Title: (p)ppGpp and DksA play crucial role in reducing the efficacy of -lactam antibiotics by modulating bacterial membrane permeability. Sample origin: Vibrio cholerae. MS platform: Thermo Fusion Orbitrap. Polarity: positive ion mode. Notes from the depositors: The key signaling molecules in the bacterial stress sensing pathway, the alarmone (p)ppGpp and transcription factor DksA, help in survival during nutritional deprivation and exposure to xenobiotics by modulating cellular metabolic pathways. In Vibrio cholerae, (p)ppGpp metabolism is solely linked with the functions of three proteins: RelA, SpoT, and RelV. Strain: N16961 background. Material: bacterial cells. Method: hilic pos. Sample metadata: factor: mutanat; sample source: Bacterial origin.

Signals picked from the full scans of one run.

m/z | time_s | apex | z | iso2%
419.7748 | 81 | 4.2e4 | - | -
680.4858 | 81 | 3.9e4 | - | -
619.7459 | 81 | 3.8e4 | 3 | -
834.5496 | 81 | 3.8e4 | - | -
265.1960 | 81 | 3.8e4 | - | -
494.3246 | 81 | 3.7e4 | - | -
445.2880 | 81 | 3.4e4 | - | -
423.2754 | 81 | 2.8e4 | - | -
318.1913 | 81 | 2.5e4 | - | -
478.9747 | 81 | 2.5e4 | - | -
832.5342 | 81 | 2.4e4 | - | -
860.5649 | 81 | 2.1e4 | - | -
482.3242 | 82 | 5.7e4 | - | -
409.1834 | 82 | 4.8e4 | - | -
314.3418 | 82 | 4.4e4 | - | -
561.3636 | 82 | 4.1e4 | - | -
533.3406 | 82 | 4.0e4 | - | -
321.1310 | 82 | 3.7e4 | - | -
365.1572 | 82 | 3.6e4 | - | -
467.3019 | 82 | 3.6e4 | - | -
540.3301 | 82 | 3.6e4 | - | -
218.9432 | 82 | 2.9e4 | - | -
599.8814 | 82 | 2.6e4 | - | -
316.1756 | 82 | 2.3e4 | - | -
360.2380 | 82 | 2.2e4 | - | -
446.2385 | 82 | 1.8e4 | - | -
239.1489 | 84 | 4.0e4 | - | -
277.1048 | 84 | 3.5e4 | - | -
475.3256 | 86 | 6.0e4 | 1 | -
385.3174 | 86 | 5.7e4 | 1 | -
357.2861 | 86 | 4.4e4 | 1 | -
588.4096 | 86 | 4.0e4 | 1 | -
146.0812 | 86 | 2.9e4 | - | -
228.1726 | 86 | 1.2e4 | - | -
176.8753 | 86 | 9.0e3 | - | -
286.2257 | 86 | 9.0e3 | - | -
233.0786 | 88 | 5.9e4 | - | -
583.4542 | 88 | 4.7e4 | 1 | -
249.1574 | 88 | 4.6e4 | - | -
679.5118 | 88 | 3.3e4 | 1 | -
